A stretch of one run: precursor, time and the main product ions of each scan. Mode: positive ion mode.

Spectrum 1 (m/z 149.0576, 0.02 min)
103.053 10
105.035 26
107.049 8
115.027 7
128.017 7
128.984 8
132.005 7
149.059 100

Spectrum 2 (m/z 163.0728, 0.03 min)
105.031 46
106.037 6
117.053 12
123.082 10
127.040 6
133.030 7
139.984 5
144.955 5
163.075 100

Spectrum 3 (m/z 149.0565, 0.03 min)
105.032 34
107.049 7
118.008 7
129.999 5
132.004 10
146.030 6
149.059 100

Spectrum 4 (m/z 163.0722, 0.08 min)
105.032 20
106.039 5
107.067 4
110.974 4
117.059 4
118.943 5
125.056 4
127.074 7
129.086 5
147.002 4
151.995 4
161.058 4
163.075 100

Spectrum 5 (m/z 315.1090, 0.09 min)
105.032 16
106.038 5
149.060 100
150.059 15
230.976 5

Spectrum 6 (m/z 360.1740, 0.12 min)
105.033 28
106.034 4
163.075 100
164.077 15
343.155 8

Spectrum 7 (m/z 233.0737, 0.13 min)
99.935 8
101.976 9
128.946 8
131.083 9
153.087 9
156.103 8
168.053 9
174.057 9
189.961 8
197.004 8
200.058 8
201.111 8
202.136 8
207.963 7
209.067 15
226.738 7
233.077 100

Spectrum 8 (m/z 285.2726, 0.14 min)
131.106 10
146.128 11
173.150 9
199.162 10
207.130 9
219.059 12
222.943 10
223.142 10
233.150 11
236.936 9
249.084 10
253.181 10
253.215 10
257.064 9
268.188 9
268.221 10
270.976 9
285.276 100

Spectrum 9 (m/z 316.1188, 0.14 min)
105.033 23
106.036 4
116.034 5
149.058 100
150.060 41
225.074 5
227.049 4
243.000 4
253.006 4
259.101 5
273.068 5
277.939 5
279.120 5
289.086 4
299.261 4
300.183 5
301.069 5
314.236 4

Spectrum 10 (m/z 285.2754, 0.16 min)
113.095 9
119.084 9
125.094 10
149.128 9
153.085 10
163.147 8
169.073 10
171.105 9
181.159 10
185.887 8
199.176 9
201.117 10
206.069 8
221.950 9
247.241 11
281.117 10
283.152 17
285.278 100

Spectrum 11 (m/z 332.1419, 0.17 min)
105.033 23
149.059 100
150.063 14

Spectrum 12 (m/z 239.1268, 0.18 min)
98.934 7
105.032 30
106.041 7
117.088 9
123.048 8
130.999 8
135.118 8
136.999 6
139.075 6
149.007 8
159.121 7
163.074 100
164.082 16
177.123 7
183.124 7
213.923 7
230.071 8
239.127 8

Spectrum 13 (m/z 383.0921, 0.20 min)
105.034 11
149.062 10
178.999 7
181.042 7
214.919 10
328.900 6
331.206 14
337.248 6
337.920 6
341.041 8
342.191 7
343.903 7
348.876 7
349.233 7
350.407 6
358.259 7
380.080 7
381.109 100

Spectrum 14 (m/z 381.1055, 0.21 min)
137.022 5
200.044 11
203.052 100
204.055 9
209.048 5
290.075 18
381.108 36

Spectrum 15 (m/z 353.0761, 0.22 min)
155.022 16
164.039 10
179.004 10
203.051 61
205.063 12
214.945 12
219.020 13
264.034 12
264.077 62
265.076 19
272.064 27
281.068 10
293.075 10
309.044 16
319.016 12
334.010 12
351.155 11
353.079 100

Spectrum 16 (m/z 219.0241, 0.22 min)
98.974 3
105.037 2
129.007 2
155.028 3
161.028 3
164.029 3
189.001 4
190.019 2
191.039 9
192.058 2
200.044 28
201.045 7
203.050 4
209.049 11
210.046 2
211.034 3
213.034 2
219.026 100

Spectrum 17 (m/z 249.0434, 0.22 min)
129.003 10
143.018 8
147.012 14
156.018 6
159.013 8
161.029 8
167.018 6
171.012 6
173.027 11
174.030 5
189.024 39
190.024 7
200.038 6
207.032 11
209.030 7
220.026 6
231.038 6
249.045 100

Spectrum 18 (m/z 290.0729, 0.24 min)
98.975 4
119.017 4
191.039 10
200.043 100
201.050 13
202.039 4
209.047 20
219.019 4
249.045 7
281.067 8
290.075 25

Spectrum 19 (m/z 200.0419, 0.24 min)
98.975 14
110.974 6
127.043 7
145.048 13
158.994 6
161.023 7
163.061 11
164.031 14
164.060 6
170.037 6
176.035 6
177.007 6
179.035 7
180.086 14
182.034 9
191.038 29
198.097 7
200.044 100

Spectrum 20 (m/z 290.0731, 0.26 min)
127.040 7
128.020 4
128.986 4
155.026 4
158.997 8
161.026 6
189.004 5
191.037 10
200.043 100
201.007 7
201.049 15
209.047 16
219.019 4
290.074 27

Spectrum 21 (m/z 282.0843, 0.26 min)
143.019 8
155.020 5
163.060 5
173.028 6
183.048 22
185.028 8
191.032 8
192.055 100
193.054 35
200.043 9
201.061 11
203.037 6
262.125 5
263.055 6
264.068 5
273.083 9
274.081 5
282.087 23

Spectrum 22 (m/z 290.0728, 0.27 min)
98.973 6
110.978 9
127.037 8
129.027 6
158.994 7
179.039 5
191.037 11
200.043 100
201.007 5
201.050 29
203.050 4
209.048 17
219.016 4
249.047 6
272.115 5
281.074 6
290.071 20

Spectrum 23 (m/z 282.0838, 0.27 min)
98.973 6
127.037 6
143.017 9
145.015 6
155.018 12
157.019 6
161.029 6
173.028 13
174.049 8
183.046 10
185.030 6
191.040 8
192.055 100
193.058 17
203.038 8
273.076 6
274.074 7
282.084 12

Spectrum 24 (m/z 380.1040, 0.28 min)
200.042 8
203.052 100
290.075 14

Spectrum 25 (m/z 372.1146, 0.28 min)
127.037 9
135.028 7
138.034 9
143.013 8
147.040 5
155.020 6
173.031 7
183.047 16
192.054 43
193.057 7
200.042 9
219.014 4
221.044 6
265.072 6
273.082 10
281.069 29
282.086 100
283.087 18

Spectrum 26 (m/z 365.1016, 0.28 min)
112.074 4
143.015 3
163.080 2
167.016 3
183.078 3
185.060 5
187.077 5
192.052 5
200.042 11
201.043 2
203.050 7
264.077 4
273.081 9
274.079 4
275.071 2
281.070 4
290.077 5
365.106 100

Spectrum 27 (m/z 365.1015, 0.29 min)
98.973 4
127.029 3
143.018 3
145.048 3
184.048 3
185.042 4
187.075 6
193.049 3
200.043 5
201.047 6
203.052 12
273.078 16
275.064 7
290.072 9
325.059 3
363.068 3
363.168 3
365.106 100

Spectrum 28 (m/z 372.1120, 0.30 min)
97.025 7
127.036 7
145.052 8
156.020 5
162.042 5
174.044 6
183.050 9
189.008 6
192.054 37
193.058 6
203.041 7
221.052 6
223.059 5
245.055 13
273.077 6
281.068 44
282.085 100
283.087 18

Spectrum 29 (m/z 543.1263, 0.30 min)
191.036 11
200.038 14
203.044 15
231.015 11
242.047 13
246.050 11
272.060 18
273.080 53
274.077 14
279.038 16
293.003 9
362.094 96
363.109 38
365.105 100
366.138 17
367.157 13
423.123 9
543.131 69

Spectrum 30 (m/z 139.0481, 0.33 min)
93.043 10
94.048 5
109.055 4
121.039 100
122.043 9
128.019 4
139.050 94

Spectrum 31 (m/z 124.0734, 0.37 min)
96.044 6
98.079 6
104.071 6
105.028 6
106.062 6
107.074 6
122.079 6
124.074 100

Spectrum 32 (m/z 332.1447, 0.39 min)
105.033 17
144.028 5
149.058 100
150.061 13
164.135 4
185.079 5
193.009 5
211.063 4
219.019 5
241.101 4
244.009 8
272.067 5
285.279 8
290.981 5
315.132 6

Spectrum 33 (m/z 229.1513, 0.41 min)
97.967 8
105.032 7
119.030 6
131.047 7
142.084 27
145.931 8
149.059 11
150.061 8
159.971 5
184.075 5
186.979 6
205.964 6
209.077 10
209.154 10
211.093 10
227.051 7
227.090 14
229.154 100

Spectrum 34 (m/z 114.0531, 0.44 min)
97.029 5
112.026 8
114.054 100

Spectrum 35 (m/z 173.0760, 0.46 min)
95.086 4
112.992 4
113.018 4
127.037 4
131.026 4
133.034 4
148.040 4
148.057 4
149.036 4
153.093 4
154.004 4
154.057 5
155.069 4
155.106 16
160.058 4
171.027 4
171.063 7
173.078 100

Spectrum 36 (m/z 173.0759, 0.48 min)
101.932 5
105.984 5
109.065 9
110.976 5
114.030 5
125.063 5
129.020 7
138.069 5
141.085 5
142.036 6
142.975 5
153.091 9
154.997 6
155.108 10
157.088 11
160.080 6
161.040 6
173.078 100

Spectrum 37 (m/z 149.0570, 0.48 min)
105.032 40
106.035 4
107.065 4
111.042 5
113.017 5
116.972 4
117.027 6
124.027 4
125.034 5
126.045 5
127.018 6
131.036 4
132.002 5
133.048 5
134.045 4
142.043 6
147.045 8
149.059 100

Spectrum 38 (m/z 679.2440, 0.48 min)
106.035 5
164.082 11
183.065 5
205.004 5
337.102 52
337.163 10
338.115 22
339.099 10
359.416 6
365.134 100
366.139 28
367.144 7
373.993 5
397.049 5
417.027 6
524.103 6
535.088 5
568.698 5

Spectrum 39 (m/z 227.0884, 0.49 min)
123.044 15
131.050 14
134.034 10
137.057 19
139.035 30
149.059 33
151.035 14
155.071 15
167.070 100
168.073 17
177.053 45
186.956 12
193.056 10
209.081 87
209.156 40
210.080 19
211.098 13
227.089 60

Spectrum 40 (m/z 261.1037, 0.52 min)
113.057 8
117.094 9
125.098 10
142.975 8
160.123 8
176.999 8
200.086 10
205.041 9
209.079 15
214.036 8
224.228 9
225.156 8
227.092 23
227.161 17
227.200 8
242.137 9
243.081 9
261.107 100

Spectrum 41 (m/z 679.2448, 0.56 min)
149.058 4
163.072 8
215.035 6
278.058 5
287.938 5
325.090 9
325.213 5
337.103 70
338.103 12
348.127 4
359.065 5
365.134 100
366.136 23
366.232 4
412.064 5
437.129 5
498.094 6
629.064 5

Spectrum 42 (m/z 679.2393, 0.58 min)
163.070 11
296.940 6
297.077 5
330.964 5
337.103 73
338.107 14
339.134 5
343.151 6
347.081 5
353.100 7
357.029 6
365.134 100
365.236 6
366.139 16
367.140 7
542.124 7
616.604 6
634.019 6

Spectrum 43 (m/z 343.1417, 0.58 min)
105.033 27
106.035 6
163.074 100
164.079 13
199.061 4

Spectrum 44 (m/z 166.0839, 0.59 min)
103.053 12
105.030 5
120.080 100
121.082 8
125.985 5
146.078 5
147.062 6
149.056 12
151.097 5
164.077 9
166.085 57

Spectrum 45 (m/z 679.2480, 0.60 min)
105.034 5
224.100 5
282.974 5
320.132 5
337.102 34
337.222 5
338.106 11
340.109 5
346.182 5
365.134 100
366.137 25
367.145 6
376.091 5
376.978 5
406.157 5
448.130 6
506.583 5
566.136 5

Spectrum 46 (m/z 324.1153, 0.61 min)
149.059 7
150.064 10
184.073 5
192.076 100
193.079 13
194.086 6
265.252 5
267.267 11
285.275 18
286.278 7
303.282 6
324.117 18

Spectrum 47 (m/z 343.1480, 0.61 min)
91.054 6
105.033 61
106.036 16
146.978 6
157.084 5
163.075 100
164.076 17
209.152 6
217.046 5
219.127 6
225.107 6
229.073 5
242.084 7
261.125 5
265.121 7
268.097 5
289.052 6
337.682 5

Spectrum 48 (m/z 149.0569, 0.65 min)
105.033 19
106.041 7
108.084 7
110.009 7
125.014 8
126.043 6
131.070 16
132.014 6
143.037 5
149.059 100

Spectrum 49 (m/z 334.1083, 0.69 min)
105.033 14
125.060 4
149.058 100
150.062 15
155.032 17
195.033 4
261.140 4
275.910 4
279.096 5
287.054 5
316.121 7
317.047 4
319.102 4

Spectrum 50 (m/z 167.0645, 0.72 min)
105.032 7
115.987 5
119.093 6
120.008 6
123.045 7
123.079 5
125.080 6
125.101 6
127.073 11
133.096 5
137.097 5
139.986 6
147.060 6
151.092 8
155.064 7
159.083 5
165.049 8
167.068 100

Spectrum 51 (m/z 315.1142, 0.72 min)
105.033 43
109.064 6
149.059 100
149.109 6
150.063 30
151.070 5
181.122 6
182.076 5
185.047 5
200.992 6
205.947 7
241.073 6
281.096 6
281.133 6
281.173 6
287.064 6
294.148 6
313.165 5

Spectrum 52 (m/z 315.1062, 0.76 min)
105.032 17
106.036 4
116.073 7
149.059 100
150.062 14
183.041 5
211.999 4
237.059 4
248.034 4
313.129 5
313.180 5
315.104 4

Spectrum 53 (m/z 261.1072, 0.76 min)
127.110 8
129.054 12
131.072 10
143.030 8
162.016 8
182.122 9
215.091 9
216.039 9
219.077 8
221.121 9
223.142 9
225.151 10
241.039 10
242.099 11
243.081 12
243.155 10
252.081 9
261.109 100

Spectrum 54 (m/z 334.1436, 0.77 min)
105.033 30
134.082 5
137.060 13
138.058 6
143.068 5
145.050 9
149.059 100
150.065 18
155.032 16
157.079 7
158.960 5
180.083 5
205.078 5
209.083 6
244.021 5
288.073 5
315.113 13
331.670 5

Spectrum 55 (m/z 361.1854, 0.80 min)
105.033 41
106.036 8
119.045 4
139.071 4
163.074 100
164.079 15
212.057 4
265.098 4
318.160 4

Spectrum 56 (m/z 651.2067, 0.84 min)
149.068 6
215.064 6
227.086 5
232.007 5
236.004 4
312.238 7
312.786 5
327.019 5
337.103 100
338.106 20
339.110 12
365.149 5
394.044 6
487.976 5
522.002 4
531.117 6

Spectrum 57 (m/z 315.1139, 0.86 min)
105.031 39
106.039 6
149.058 100
150.061 17
152.071 7
157.086 7
177.090 7
183.033 6
192.005 9
219.940 7
227.116 9
239.123 8
241.089 7
245.046 7
251.087 8
256.016 7
299.254 7
313.268 7

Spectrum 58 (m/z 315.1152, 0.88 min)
105.034 40
106.037 5
109.099 5
120.086 4
137.033 5
144.090 4
149.058 100
150.064 11
156.951 5
157.081 4
169.018 5
197.135 5
248.081 5
249.056 4
269.065 5
271.048 4
276.168 4
279.236 4

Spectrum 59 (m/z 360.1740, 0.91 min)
105.032 32
137.099 4
163.074 100
164.076 14
177.010 4
209.043 4

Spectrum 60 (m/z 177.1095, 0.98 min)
94.989 5
97.064 28
99.080 6
101.059 5
105.038 6
106.990 5
115.074 5
119.047 6
123.082 11
124.090 5
125.001 5
133.064 5
138.951 5
141.090 100
142.092 8
146.042 7
148.106 5
160.108 5

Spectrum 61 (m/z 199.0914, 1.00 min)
90.944 9
99.084 10
105.073 8
109.064 8
113.056 8
124.967 8
131.045 11
135.079 10
137.094 15
139.072 8
140.073 8
141.090 13
167.065 9
176.008 9
179.108 8
183.100 13
197.125 8
199.093 100

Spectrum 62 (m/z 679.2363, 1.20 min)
201.018 5
221.003 5
227.026 6
337.103 84
338.104 13
361.193 5
364.913 5
365.135 100
366.139 38
367.144 11
367.214 6
369.114 5
393.212 5
431.036 5
439.118 6
472.121 6
483.883 5
517.099 5

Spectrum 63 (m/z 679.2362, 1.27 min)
163.098 5
167.067 5
199.002 4
248.050 5
249.043 5
337.104 45
338.108 11
364.837 5
365.134 100
366.135 23
367.139 11
387.104 5
389.906 4
400.928 4
450.308 5
543.064 5
563.008 4

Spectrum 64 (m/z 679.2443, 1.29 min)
98.981 5
150.079 5
165.079 5
252.014 5
273.058 5
329.003 5
337.102 55
337.960 5
338.108 11
340.120 4
364.070 5
365.136 100
365.829 5
366.137 24
367.143 9
482.541 5
497.051 4
527.033 4

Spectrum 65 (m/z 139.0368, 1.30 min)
93.032 26
95.047 4
97.064 7
97.990 6
111.043 63
112.044 10
113.048 7
113.966 12
117.017 7
117.959 6
120.049 6
122.020 7
123.041 6
139.038 100

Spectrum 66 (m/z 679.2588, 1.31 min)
337.102 39
338.104 11
339.115 5
365.073 4
365.134 100
366.138 22
367.147 4
368.133 5

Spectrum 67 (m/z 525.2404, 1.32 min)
141.023 8
143.109 8
146.001 7
193.051 7
225.110 7
269.013 8
291.070 7
337.102 21
338.105 12
346.093 8
348.156 7
365.135 100
366.136 23
366.425 6
368.073 8
398.048 9
426.036 7
469.998 7

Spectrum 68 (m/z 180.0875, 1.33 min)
91.028 20
96.895 20
97.032 17
113.966 21
115.013 18
115.978 21
118.045 20
125.096 18
126.101 20
127.005 28
128.989 19
135.074 17
141.087 17
143.106 77
170.010 20
171.084 100
178.059 19
180.088 68

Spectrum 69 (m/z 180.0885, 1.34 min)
100.034 10
105.034 11
107.089 11
111.012 15
125.094 11
127.054 11
141.958 33
143.106 100
144.057 12
150.060 11
155.000 11
159.968 12
162.076 11
166.049 12
171.084 48
172.090 14
178.077 12
180.090 51

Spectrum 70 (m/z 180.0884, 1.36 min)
97.064 13
99.044 13
105.032 13
118.044 14
125.093 21
126.092 13
139.963 17
141.954 16
143.105 88
144.109 42
157.031 14
159.967 20
162.076 24
167.983 14
171.084 67
171.181 12
178.077 14
180.090 100

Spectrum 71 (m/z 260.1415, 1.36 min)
97.101 5
109.039 9
113.055 6
125.092 8
143.105 25
162.082 18
171.085 22
180.090 100
181.053 13
181.101 6
199.064 10
217.075 8
241.030 9
242.022 13
243.024 10
245.076 10
251.147 6
258.249 6

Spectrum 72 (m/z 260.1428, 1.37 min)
125.093 7
143.105 23
171.086 10
180.003 5
180.090 100
182.049 4
182.086 10
189.091 4
199.064 7
217.075 10
243.029 10
244.032 4
245.068 4
260.145 20

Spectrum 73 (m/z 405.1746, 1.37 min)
109.029 8
137.019 7
139.951 7
155.036 27
181.049 11
199.064 12
200.061 7
217.071 27
245.068 100
246.075 9
263.077 26
265.072 10
295.025 7
323.151 9
324.096 8
341.165 11
355.701 9
359.172 34

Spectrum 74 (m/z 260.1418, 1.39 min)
125.099 9
143.107 23
144.064 7
171.083 28
180.090 100
181.053 9
181.094 6
191.053 7
216.042 6
217.073 10
225.140 6
241.034 6
243.029 22
244.030 11
245.068 20
245.099 7
258.253 19
260.141 17

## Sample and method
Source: Homo sapiens
Acquired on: maXis
Material: skin swab
Title: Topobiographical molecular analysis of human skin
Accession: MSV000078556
